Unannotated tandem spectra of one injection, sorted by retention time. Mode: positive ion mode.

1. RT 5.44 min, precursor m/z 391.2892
[145.1005,60]; [149.1316,21]; [199.1472,32]; [201.1640,21]; [213.1630,22]; [215.1790,26]; [309.2570,100]; [310.2613,23]; [337.2527,23]; [355.2624,46]

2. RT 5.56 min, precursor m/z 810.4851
[178.0861,13]; [196.0960,51]; [201.1609,8]; [261.1835,11]; [285.2440,10]; [354.1191,100]; [355.1210,21]; [372.1295,23]; [439.3536,8]; [810.4758,39]

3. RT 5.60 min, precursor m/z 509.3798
[137.1055,100]; [145.0987,21]; [147.1165,12]; [165.0897,16]; [179.0716,13]; [201.1679,13]; [309.2534,57]; [355.2626,35]; [491.3643,19]; [509.3806,33]

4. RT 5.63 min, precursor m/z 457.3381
[119.0811,7]; [121.1007,13]; [149.0981,8]; [159.1187,12]; [161.1378,7]; [165.0900,100]; [166.0938,21]; [201.1627,13]; [351.1749,9]; [455.3111,10]

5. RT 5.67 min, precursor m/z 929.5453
[437.1937,100]; [438.1967,32]; [439.1972,7]; [457.3354,6]; [458.3349,4]; [513.3598,7]; [515.3416,15]; [515.3779,11]; [517.3480,10]; [517.3881,14]

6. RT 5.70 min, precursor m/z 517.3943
[411.2124,12]; [429.2259,15]; [430.2344,15]; [447.2415,100]; [465.2444,18]; [481.3310,12]; [492.3030,15]; [499.3363,22]; [514.3510,17]; [515.3651,51]

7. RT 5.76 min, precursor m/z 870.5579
[216.0619,6]; [254.2482,5]; [285.2422,100]; [286.2456,14]; [365.2100,8]; [405.2026,7]; [408.2519,18]; [426.2614,41]; [427.2657,8]; [448.2469,8]

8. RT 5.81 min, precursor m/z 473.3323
[133.1009,15]; [165.0947,15]; [173.1333,29]; [175.1484,19]; [177.1633,100]; [187.1482,20]; [189.1653,19]; [219.1408,49]; [233.1550,45]; [471.2997,15]

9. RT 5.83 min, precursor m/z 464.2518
[109.0637,5]; [123.1168,8]; [131.0834,8]; [146.0238,10]; [149.0953,8]; [151.0724,6]; [157.1038,5]; [165.0899,100]; [166.0938,21]; [223.1231,7]

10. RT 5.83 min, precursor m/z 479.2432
[133.1015,6]; [149.0953,26]; [165.0907,100]; [166.0930,7]; [176.9921,6]; [189.1245,6]; [195.0014,19]; [203.1452,8]; [285.2427,14]; [479.2461,5]

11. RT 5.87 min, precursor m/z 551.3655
[124.0750,7]; [136.1110,54]; [137.1145,6]; [180.1014,100]; [181.1043,12]; [259.1805,35]; [260.1823,8]; [301.1906,7]; [426.2752,10]

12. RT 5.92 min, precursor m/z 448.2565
[131.0858,15]; [132.0109,100]; [157.1000,15]; [177.0909,11]; [185.1299,11]; [191.1064,11]; [192.0331,25]; [388.2291,29]; [402.2438,39]; [448.2519,27]

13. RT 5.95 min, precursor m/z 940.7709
[129.1002,11]; [181.0972,7]; [187.1071,100]; [188.1109,13]; [209.0919,17]; [298.1442,6]; [316.1521,8]; [463.2186,6]; [499.2849,7]; [646.3582,5]

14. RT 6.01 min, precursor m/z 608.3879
[171.1207,29]; [199.1196,49]; [273.1409,63]; [274.1484,12]; [286.1499,100]; [287.1534,22]; [301.1541,14]; [335.1242,60]; [336.1284,11]; [606.4464,16]

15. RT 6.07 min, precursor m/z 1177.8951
[339.2683,6]; [357.2787,100]; [358.2819,26]; [375.2894,17]; [376.2927,4]; [785.5915,12]; [786.5944,6]

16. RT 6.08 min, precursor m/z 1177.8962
[339.2686,6]; [357.2791,100]; [358.2823,26]; [375.2898,17]; [376.2930,4]; [785.5922,11]; [786.5953,5]

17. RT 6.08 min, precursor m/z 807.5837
[357.2786,8]; [415.2818,100]; [416.2854,25]; [433.2927,12]

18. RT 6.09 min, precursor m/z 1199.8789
[415.2820,100]; [416.2853,24]; [433.2928,12]; [807.5736,12]; [808.5767,6]

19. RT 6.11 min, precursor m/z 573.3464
[146.0562,22]; [148.0719,20]; [202.0832,100]; [203.0875,12]; [281.1590,8]; [315.1675,86]; [316.1731,15]; [323.1702,6]; [327.1681,34]; [448.2555,6]

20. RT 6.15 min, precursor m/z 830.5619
[216.0634,6]; [268.2635,4]; [299.2584,100]; [300.2596,15]; [379.2250,11]; [422.2668,22]; [440.2770,45]; [441.2845,12]

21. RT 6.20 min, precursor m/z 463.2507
[151.0746,13]; [165.0870,10]; [176.9905,15]; [195.0023,27]; [299.2573,60]; [300.2604,19]; [401.2047,14]; [419.2180,100]; [420.2187,17]; [445.3274,12]

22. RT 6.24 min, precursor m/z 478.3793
[104.1064,100]; [105.1129,5]; [132.1013,23]; [137.0945,5]; [149.0980,5]; [165.0911,27]; [190.9588,4]; [205.1204,15]; [309.2643,7]; [478.3738,83]

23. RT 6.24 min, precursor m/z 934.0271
[129.1000,9]; [187.1068,100]; [188.1070,8]; [209.0921,12]; [290.0811,7]; [387.1302,14]; [499.2834,7]; [500.2209,14]; [501.2251,6]; [613.2985,12]

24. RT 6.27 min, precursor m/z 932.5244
[129.1021,12]; [187.1073,100]; [188.1089,9]; [209.0910,11]; [298.1411,8]; [311.1720,4]; [316.1517,4]; [499.2925,5]; [500.2120,4]

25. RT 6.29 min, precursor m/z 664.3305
[267.1757,26]; [285.1864,100]; [286.1862,35]; [303.2037,15]; [331.1878,64]; [332.1936,15]; [334.1415,61]; [335.1475,19]; [337.2332,31]; [353.1731,22]

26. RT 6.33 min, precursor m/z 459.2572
[190.9641,20]; [195.0031,30]; [228.9759,20]; [299.2582,92]; [308.9452,42]; [364.9736,24]; [401.2061,22]; [419.2179,100]; [435.1842,54]; [453.1881,31]

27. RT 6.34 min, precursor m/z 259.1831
[134.0965,9]; [136.9301,29]; [154.9414,31]; [172.9508,37]; [188.1069,10]; [190.9622,100]; [215.1144,29]; [216.1267,10]; [228.9769,27]; [230.1399,14]

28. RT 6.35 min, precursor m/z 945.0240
[201.1229,100]; [274.0853,31]; [299.2581,47]; [343.1445,29]; [371.1370,100]; [372.1381,23]; [440.2749,39]; [456.2288,29]; [484.2222,78]; [597.3096,45]

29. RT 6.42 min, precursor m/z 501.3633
[130.0844,23]; [171.1116,23]; [221.1160,27]; [313.2740,44]; [322.3129,100]; [323.3115,23]; [335.2516,37]; [385.3482,59]; [499.2921,43]; [499.3401,70]

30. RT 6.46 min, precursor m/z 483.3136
[104.1033,3]; [135.1179,2]; [151.0733,5]; [152.0813,3]; [165.0920,4]; [184.0733,6]; [203.1190,4]; [271.2015,3]; [333.2402,47]; [483.3068,100]

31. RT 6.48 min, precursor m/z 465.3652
[149.0952,5]; [151.0749,100]; [152.0773,14]; [173.0938,5]; [177.0910,11]; [189.1267,4]; [191.1054,47]; [205.1211,17]; [206.1259,6]; [215.1437,5]

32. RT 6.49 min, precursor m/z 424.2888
[108.0439,4]; [155.0114,9]; [165.0909,8]; [189.1245,4]; [252.2673,100]; [253.2706,15]; [270.2785,21]; [322.3100,17]; [350.2493,8]; [424.2878,5]

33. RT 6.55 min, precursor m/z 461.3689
[137.0947,12]; [149.0987,21]; [151.0751,9]; [165.0907,100]; [166.0994,11]; [177.0919,16]; [179.0742,9]; [203.1048,13]; [205.1223,15]; [459.3378,15]

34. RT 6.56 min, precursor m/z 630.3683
[98.9829,15]; [144.0636,7]; [155.0102,64]; [155.0643,5]; [162.0756,100]; [163.0785,7]; [166.0852,7]; [173.0185,17]; [229.0499,14]; [270.1097,5]

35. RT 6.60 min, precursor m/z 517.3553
[104.1050,14]; [124.9997,7]; [184.0725,95]; [258.1121,5]; [497.3233,5]; [499.3386,6]; [502.3261,8]; [515.3450,26]; [517.3513,100]

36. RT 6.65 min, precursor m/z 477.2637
[107.0856,8]; [149.0949,13]; [165.0896,100]; [166.0988,8]; [176.9912,10]; [191.1092,8]; [203.1073,10]; [205.1203,29]; [251.0256,12]; [443.3525,8]

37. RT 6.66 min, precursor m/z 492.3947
[104.1061,80]; [132.1009,25]; [133.0983,4]; [155.0083,3]; [165.0915,16]; [179.0697,4]; [437.1917,5]; [492.3892,100]

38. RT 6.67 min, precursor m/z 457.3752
[98.9839,35]; [109.1021,31]; [121.1000,21]; [147.1142,33]; [155.0095,100]; [159.1139,26]; [175.1493,26]; [203.1793,47]; [217.1950,28]; [221.1887,33]

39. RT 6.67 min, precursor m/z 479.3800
[109.0997,9]; [137.0979,6]; [149.0935,11]; [165.0894,100]; [166.0971,7]; [189.1271,9]; [195.0055,7]; [203.1065,13]; [205.1234,23]; [308.2933,8]

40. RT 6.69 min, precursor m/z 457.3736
[98.9837,53]; [121.1011,27]; [147.1146,26]; [155.0104,100]; [159.1160,21]; [163.1450,25]; [175.1460,23]; [187.1475,28]; [203.1788,61]; [221.1894,34]

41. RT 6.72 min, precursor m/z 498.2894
[100.0757,7]; [106.0487,10]; [155.0095,12]; [167.9803,7]; [203.0694,11]; [313.2733,100]; [314.2784,23]; [325.2762,8]; [326.2687,9]; [337.2693,8]

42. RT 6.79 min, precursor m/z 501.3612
[104.1080,6]; [165.0880,3]; [320.2874,3]; [337.2702,10]; [338.2673,4]; [483.3495,9]; [484.3508,5]; [498.3661,2]; [499.3731,48]; [501.3546,100]

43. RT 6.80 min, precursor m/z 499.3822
[124.9991,9]; [184.0739,100]; [185.0773,12]; [313.2719,7]; [325.2739,8]; [337.2686,14]; [456.3352,5]; [483.3481,16]; [484.3474,5]; [499.3770,100]

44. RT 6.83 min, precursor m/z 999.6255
[173.1303,26]; [187.1468,29]; [201.1618,40]; [235.1300,45]; [391.3012,46]; [435.2870,41]; [437.3087,100]; [453.3000,34]; [455.3128,32]; [481.2956,32]

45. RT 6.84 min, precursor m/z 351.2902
[113.9641,50]; [121.0996,80]; [135.0891,45]; [165.1235,46]; [203.1809,50]; [204.9709,60]; [287.9581,60]; [308.9450,47]; [309.2941,100]; [345.9022,63]

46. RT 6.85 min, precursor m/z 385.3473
[84.0799,100]; [107.0822,10]; [130.0849,74]; [131.0880,13]; [147.1126,38]; [149.1346,14]; [159.1183,15]; [161.1306,17]; [190.9628,12]; [385.3422,17]

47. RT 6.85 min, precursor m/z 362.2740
[86.0943,29]; [112.0694,5]; [123.0435,67]; [137.0573,7]; [149.0563,5]; [163.0725,5]; [167.0858,4]; [217.1983,4]; [355.2160,4]; [362.2702,100]

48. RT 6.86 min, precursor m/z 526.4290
[84.0795,10]; [114.0887,24]; [130.0838,57]; [322.3111,81]; [323.3120,26]; [324.3088,8]; [367.3323,14]; [368.3327,9]; [385.3432,100]; [386.3449,24]

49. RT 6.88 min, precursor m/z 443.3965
[107.0853,30]; [109.1010,40]; [135.1153,37]; [147.1170,32]; [175.1499,31]; [189.1641,100]; [203.1790,54]; [207.1761,34]; [217.1939,38]; [221.1912,30]

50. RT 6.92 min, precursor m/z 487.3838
[135.1167,18]; [209.0806,17]; [239.1319,34]; [257.1444,27]; [275.1522,100]; [276.1572,26]; [289.9400,18]; [294.1554,16]; [313.2757,18]; [485.3229,25]

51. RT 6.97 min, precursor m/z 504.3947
[104.1062,71]; [105.1106,5]; [132.1007,23]; [215.0854,3]; [501.2914,3]; [501.3537,20]; [502.3582,11]; [504.3883,100]

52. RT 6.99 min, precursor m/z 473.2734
[190.9619,21]; [195.0026,23]; [228.9769,17]; [255.2112,29]; [308.9453,34]; [313.2734,83]; [412.3202,20]; [433.2334,100]; [449.1986,50]; [467.2075,24]

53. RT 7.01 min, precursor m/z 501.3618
[104.1060,9]; [132.0996,5]; [203.0651,5]; [308.3340,1]; [337.2725,13]; [338.2773,3]; [498.3305,2]; [499.3520,6]; [499.3775,9]; [501.3549,100]

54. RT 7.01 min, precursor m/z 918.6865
[282.2781,7]; [313.2746,100]; [314.2776,28]; [393.2397,9]; [436.2810,21]; [437.2919,7]; [454.2924,51]; [455.2991,12]; [487.3759,6]; [488.3820,5]

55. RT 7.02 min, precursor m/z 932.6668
[313.2746,100]; [314.2778,18]; [393.2433,16]; [433.2299,22]; [436.2842,34]; [437.2709,14]; [454.2921,51]; [455.2902,15]; [476.2785,39]; [477.2746,16]

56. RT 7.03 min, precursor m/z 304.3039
[91.0530,59]; [92.0571,5]; [212.2374,100]; [213.2408,17]; [304.2999,46]

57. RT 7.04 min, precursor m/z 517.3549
[156.1375,12]; [159.1160,3]; [166.0873,3]; [251.0341,3]; [286.0244,6]; [318.0509,5]; [499.3299,3]; [514.3538,3]; [515.3679,14]; [517.3499,100]

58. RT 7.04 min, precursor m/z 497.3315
[104.1049,11]; [125.0009,4]; [165.0916,5]; [184.0734,100]; [185.0767,9]; [313.2714,5]; [333.2418,12]; [495.3496,5]; [497.3265,45]

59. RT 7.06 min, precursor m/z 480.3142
[165.0910,100]; [166.0933,15]; [205.1220,10]; [339.2889,35]; [340.2930,11]

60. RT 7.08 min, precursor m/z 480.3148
[95.0868,5]; [107.0858,6]; [109.1006,5]; [165.0903,100]; [166.0940,21]; [184.0730,6]; [205.1199,7]; [308.2946,5]; [339.2892,67]; [340.2951,14]

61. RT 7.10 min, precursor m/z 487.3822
[98.9838,9]; [155.0098,11]; [173.0202,6]; [239.2361,5]; [313.2732,88]; [314.2754,27]; [315.2790,5]; [487.3751,100]

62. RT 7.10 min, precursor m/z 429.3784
[145.0629,6]; [149.0953,100]; [150.1003,9]; [174.1054,5]; [175.1115,17]; [177.0925,7]; [189.1266,65]; [190.1304,8]; [203.1433,13]; [427.2816,10]

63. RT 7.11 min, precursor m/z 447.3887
[149.0950,100]; [150.0983,9]; [174.0994,5]; [175.1107,19]; [189.1265,94]; [190.1313,17]; [203.1403,12]

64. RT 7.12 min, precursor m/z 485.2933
[98.9827,8]; [155.0100,13]; [173.0206,5]; [239.2350,4]; [313.2734,100]; [314.2768,19]

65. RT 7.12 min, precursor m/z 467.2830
[98.9838,11]; [149.0955,100]; [150.0997,7]; [155.0095,25]; [174.1007,5]; [175.1113,10]; [189.1259,71]; [190.1304,17]; [203.1423,12]; [313.2743,18]

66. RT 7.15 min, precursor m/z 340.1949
[103.0520,39]; [104.0567,10]; [112.0759,72]; [131.0480,100]; [132.0487,8]; [138.0915,32]; [161.0584,13]; [164.1094,38]; [178.1225,17]; [179.1301,34]

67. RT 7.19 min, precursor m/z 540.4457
[84.0807,12]; [128.1053,29]; [130.0842,84]; [322.3125,91]; [323.3103,24]; [367.3303,24]; [368.3043,8]; [385.3416,100]; [386.3498,25]; [483.2979,9]

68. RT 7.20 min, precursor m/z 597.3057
[112.0737,11]; [135.0441,10]; [169.0664,11]; [197.0587,14]; [199.0730,14]; [201.0544,63]; [227.0696,52]; [286.1434,100]; [287.1461,19]; [312.1584,30]

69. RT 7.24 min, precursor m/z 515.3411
[293.1418,2]; [479.3117,4]; [480.3127,3]; [497.3216,48]; [498.3277,10]; [513.3046,3]; [513.3505,4]; [515.3352,100]

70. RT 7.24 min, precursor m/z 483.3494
[120.0807,3]; [165.0906,13]; [166.0932,11]; [173.0191,4]; [191.0978,4]; [313.2754,9]; [334.2231,3]; [339.2894,4]; [481.2926,3]; [483.3448,100]

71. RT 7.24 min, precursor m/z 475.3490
[104.1032,12]; [107.0855,12]; [149.0971,15]; [165.0894,100]; [177.0910,16]; [191.1038,12]; [201.1599,13]; [203.1052,24]; [205.1229,41]; [215.1414,12]

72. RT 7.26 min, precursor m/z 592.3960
[157.0951,8]; [158.0798,6]; [180.1025,5]; [182.0903,13]; [199.1172,23]; [200.1005,5]; [217.1282,100]; [218.1316,8]; [261.0966,9]; [320.1365,8]

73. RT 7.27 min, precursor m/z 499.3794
[104.1078,5]; [165.0897,4]; [184.0732,5]; [185.0771,3]; [337.2686,15]; [415.3145,11]; [469.3593,14]; [497.2715,3]; [497.3409,7]; [499.3753,100]

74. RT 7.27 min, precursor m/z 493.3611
[137.0984,10]; [149.0945,13]; [165.0903,100]; [166.0948,17]; [177.0868,9]; [179.0717,8]; [184.0742,21]; [203.1056,19]; [205.1225,19]; [439.3195,9]

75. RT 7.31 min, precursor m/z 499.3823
[184.0713,11]; [202.0156,17]; [337.2733,15]; [339.2917,22]; [415.3154,12]; [441.2357,11]; [459.2520,46]; [469.3646,17]; [475.2154,18]; [499.3748,100]

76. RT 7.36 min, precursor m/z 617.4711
[165.0924,54]; [345.2360,43]; [347.2548,26]; [351.9620,27]; [413.9783,20]; [475.9973,24]; [477.9851,56]; [540.0079,100]; [558.0107,29]; [617.4647,100]

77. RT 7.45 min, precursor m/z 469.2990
[95.0819,6]; [98.9826,42]; [149.0941,9]; [155.0090,100]; [156.0087,5]; [173.0224,7]; [189.1282,7]; [296.2935,10]; [327.2890,71]; [328.2899,18]

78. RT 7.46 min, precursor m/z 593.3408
[180.1014,41]; [301.1539,100]; [302.1566,17]

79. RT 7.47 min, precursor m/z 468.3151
[98.9837,35]; [121.0977,8]; [149.0956,64]; [149.1252,8]; [150.0996,13]; [155.0102,54]; [189.1254,61]; [296.2918,15]; [327.2879,100]; [328.2930,27]

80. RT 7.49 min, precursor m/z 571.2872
[192.1015,44]; [201.0540,42]; [310.1425,48]; [336.1570,30]; [338.1392,45]; [373.1064,50]; [401.1006,27]; [458.1962,27]; [486.1903,100]; [487.1921,33]

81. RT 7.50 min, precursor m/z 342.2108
[86.0978,8]; [129.0666,8]; [131.0473,17]; [135.0433,100]; [136.0472,7]; [138.0895,9]; [199.1169,10]; [229.1200,22]; [322.2749,9]; [342.2082,15]

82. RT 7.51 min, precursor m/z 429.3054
[165.1258,25]; [173.0954,24]; [185.1308,28]; [229.1587,26]; [267.1751,45]; [285.1841,29]; [315.2316,34]; [393.2791,56]; [411.2892,100]; [412.2944,33]

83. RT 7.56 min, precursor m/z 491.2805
[116.0704,85]; [155.0105,39]; [156.0468,64]; [176.9921,83]; [195.0031,86]; [202.0526,100]; [219.0798,44]; [251.0299,97]; [399.2242,32]; [491.2786,59]

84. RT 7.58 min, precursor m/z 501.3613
[176.9878,1]; [195.0005,1]; [251.0292,1]; [327.2859,1]; [335.2381,1]; [347.2560,1]; [469.3664,1]; [498.3663,1]; [499.3704,13]; [501.3549,100]

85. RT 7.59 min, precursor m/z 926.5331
[171.1117,36]; [203.1404,26]; [260.1639,25]; [343.1441,25]; [371.1365,92]; [456.2278,47]; [484.2221,100]; [485.2273,31]; [597.3041,71]; [668.3434,41]

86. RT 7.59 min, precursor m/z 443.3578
[95.0849,14]; [109.1006,14]; [137.0584,14]; [149.0961,14]; [163.1501,13]; [165.0901,100]; [189.1284,17]; [189.1602,14]; [203.1078,14]; [205.1251,16]

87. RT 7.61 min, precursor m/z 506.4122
[104.1060,100]; [105.1096,6]; [132.0999,27]; [503.3580,5]

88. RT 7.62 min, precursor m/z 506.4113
[104.1058,100]; [105.1094,7]; [132.1008,28]

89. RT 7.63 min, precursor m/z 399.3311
[115.9622,10]; [133.9712,6]; [137.0583,100]; [138.0624,10]; [151.0727,8]; [163.0744,21]; [177.0893,43]; [189.0916,6]; [191.1066,23]; [399.3357,37]

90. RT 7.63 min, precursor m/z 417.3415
[95.0836,6]; [137.0578,100]; [138.0624,9]; [151.0779,9]; [161.1287,7]; [163.0744,17]; [177.0907,73]; [178.0973,8]; [191.1084,30]; [255.2073,10]

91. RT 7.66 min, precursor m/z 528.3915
[122.0955,7]; [179.1085,7]; [180.1010,6]; [197.0775,7]; [279.1512,7]; [369.2930,7]; [426.2846,6]; [469.2464,7]; [469.3119,100]; [470.3224,22]

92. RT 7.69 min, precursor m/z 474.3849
[104.1060,100]; [132.0970,27]; [133.1015,25]; [163.1111,18]; [177.1607,19]; [187.1488,19]; [189.1641,15]; [203.1798,31]; [205.1566,43]; [474.3791,95]

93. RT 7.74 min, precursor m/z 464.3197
[98.9834,4]; [155.0116,6]; [292.2992,100]; [293.3019,24]; [310.3104,32]; [311.3154,6]; [390.2815,5]; [446.2993,5]; [464.3156,8]

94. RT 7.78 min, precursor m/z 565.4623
[135.1161,39]; [149.1318,35]; [163.1463,26]; [189.1640,14]; [195.1374,26]; [249.1845,20]; [323.2707,27]; [341.2834,33]; [359.2945,100]; [360.2967,24]

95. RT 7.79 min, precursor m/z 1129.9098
[149.1332,5]; [195.1374,6]; [245.2248,6]; [249.1832,6]; [263.2007,5]; [323.2724,12]; [341.2834,24]; [342.2885,5]; [359.2942,100]; [360.2976,23]

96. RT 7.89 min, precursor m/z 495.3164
[98.9836,69]; [109.0995,7]; [149.1313,7]; [155.0106,100]; [165.0915,22]; [173.0217,10]; [229.0433,6]; [335.2515,9]; [353.3041,24]; [354.3048,7]

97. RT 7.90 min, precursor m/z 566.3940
[165.0903,100]; [166.0940,10]; [205.1215,5]; [427.3549,10]

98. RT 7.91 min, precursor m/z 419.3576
[109.1002,55]; [145.1021,57]; [147.1143,54]; [161.1312,67]; [187.1476,67]; [199.1507,61]; [213.1640,80]; [227.1801,59]; [253.1938,53]; [383.3308,100]

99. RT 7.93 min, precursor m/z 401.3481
[95.0836,16]; [115.9644,14]; [123.0416,17]; [133.9697,18]; [137.0592,100]; [138.0625,17]; [161.1319,15]; [163.0748,22]; [177.0902,63]; [191.1056,25]

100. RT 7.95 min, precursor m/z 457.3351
[119.0792,33]; [121.1000,51]; [135.1171,32]; [136.1124,28]; [149.0998,32]; [161.1299,42]; [165.0904,100]; [205.1225,35]; [253.1971,28]; [321.2782,48]

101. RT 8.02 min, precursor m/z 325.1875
[167.0870,6]; [181.0663,100]; [182.0696,12]; [223.1159,6]; [239.1343,15]; [254.2835,12]; [257.1422,8]; [275.1542,63]; [276.1562,11]; [293.1644,11]

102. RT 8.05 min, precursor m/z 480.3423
[149.0960,9]; [165.0907,23]; [239.1296,7]; [257.1428,20]; [275.1530,100]; [276.1549,16]; [293.1628,12]; [407.2758,5]

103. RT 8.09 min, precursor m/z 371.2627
[107.0827,24]; [121.0979,15]; [135.1170,14]; [147.1174,13]; [159.1153,20]; [173.1349,11]; [175.1483,13]; [177.1269,12]; [235.1656,23]; [371.2586,100]

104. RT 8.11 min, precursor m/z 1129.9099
[323.2734,5]; [341.2835,14]; [359.2943,100]; [360.2975,25]

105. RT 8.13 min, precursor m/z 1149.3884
[341.2841,12]; [357.2777,10]; [359.2941,100]; [360.2973,27]; [399.2861,64]; [400.2906,11]; [755.5258,33]; [756.5298,16]; [773.5377,20]; [774.5431,9]

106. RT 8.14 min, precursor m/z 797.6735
[135.1160,8]; [177.1625,11]; [189.1629,17]; [203.1787,9]; [217.1979,7]; [243.2089,9]; [257.2264,21]; [367.3364,17]; [385.3456,100]; [386.3492,31]

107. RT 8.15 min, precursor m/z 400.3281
[107.0845,39]; [109.1001,58]; [121.0994,54]; [135.1155,100]; [149.0955,55]; [149.1319,81]; [163.1467,65]; [189.1637,45]; [323.2739,58]; [359.2935,48]

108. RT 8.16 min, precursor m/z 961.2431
[359.2966,100]; [360.2990,30]; [399.2867,60]; [415.2513,13]; [433.2614,18]; [515.3200,20]; [755.5205,46]; [756.5343,29]; [773.5418,28]; [774.5399,17]

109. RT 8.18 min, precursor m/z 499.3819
[98.9837,4]; [155.0126,5]; [174.0725,2]; [415.2545,3]; [433.2623,13]; [451.2737,14]; [469.3653,26]; [470.3696,6]; [497.3623,10]; [499.3745,100]

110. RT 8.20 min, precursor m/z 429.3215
[115.0356,17]; [147.1168,16]; [149.0952,47]; [151.0732,18]; [161.1303,26]; [185.1290,13]; [269.1865,18]; [287.1993,17]; [411.2909,14]; [429.3180,100]

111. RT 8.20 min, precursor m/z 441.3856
[116.0700,20]; [158.0923,69]; [161.1328,17]; [165.0914,45]; [175.1176,65]; [199.1488,16]; [205.1202,17]; [382.3323,41]; [424.3531,22]; [441.3836,100]

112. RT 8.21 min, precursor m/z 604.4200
[149.1321,9]; [156.0465,100]; [173.0741,27]; [184.0409,81]; [201.0697,24]; [229.1537,81]; [230.1585,18]; [269.1323,17]; [297.1281,9]; [332.1621,20]

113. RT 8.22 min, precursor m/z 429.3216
[115.0344,15]; [149.0965,43]; [151.0737,24]; [161.1336,8]; [185.1347,8]; [251.1795,8]; [287.1998,8]; [289.2174,17]; [411.2927,11]; [429.3183,100]

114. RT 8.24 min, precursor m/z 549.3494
[180.1003,19]; [257.1644,100]; [258.1694,14]; [422.2429,7]

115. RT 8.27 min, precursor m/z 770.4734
[137.0606,36]; [145.0610,100]; [146.0617,21]; [162.0203,22]; [445.3724,30]; [461.3532,26]; [520.3795,40]; [623.4092,42]; [624.4056,27]; [752.4430,23]

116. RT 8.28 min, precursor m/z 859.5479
[169.0245,3]; [213.1071,3]; [271.2053,2]; [400.3300,2]; [413.3730,3]; [433.3152,3]; [437.1506,2]; [437.2013,3]; [455.3153,2]; [859.5368,100]

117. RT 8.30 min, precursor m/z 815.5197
[141.0533,2]; [155.0736,3]; [279.2271,1]; [339.1771,1]; [485.3306,2]; [491.2649,1]; [515.3174,1]; [622.0341,1]; [815.5108,100]

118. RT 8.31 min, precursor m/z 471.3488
[137.0929,6]; [147.0803,3]; [165.0918,8]; [199.1557,4]; [203.1792,4]; [321.2758,18]; [322.2779,5]; [407.1985,2]; [469.3369,3]; [471.3439,100]

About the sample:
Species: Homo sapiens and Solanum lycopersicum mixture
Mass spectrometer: maXis
Study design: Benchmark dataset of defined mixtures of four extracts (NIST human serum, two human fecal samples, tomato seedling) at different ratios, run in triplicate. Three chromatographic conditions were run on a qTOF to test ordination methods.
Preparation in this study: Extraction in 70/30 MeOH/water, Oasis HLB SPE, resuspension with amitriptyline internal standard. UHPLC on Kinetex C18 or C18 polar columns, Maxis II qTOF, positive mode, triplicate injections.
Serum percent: 0
Extract: 70/30 methanol/water, SPE Oasis HLB
Material: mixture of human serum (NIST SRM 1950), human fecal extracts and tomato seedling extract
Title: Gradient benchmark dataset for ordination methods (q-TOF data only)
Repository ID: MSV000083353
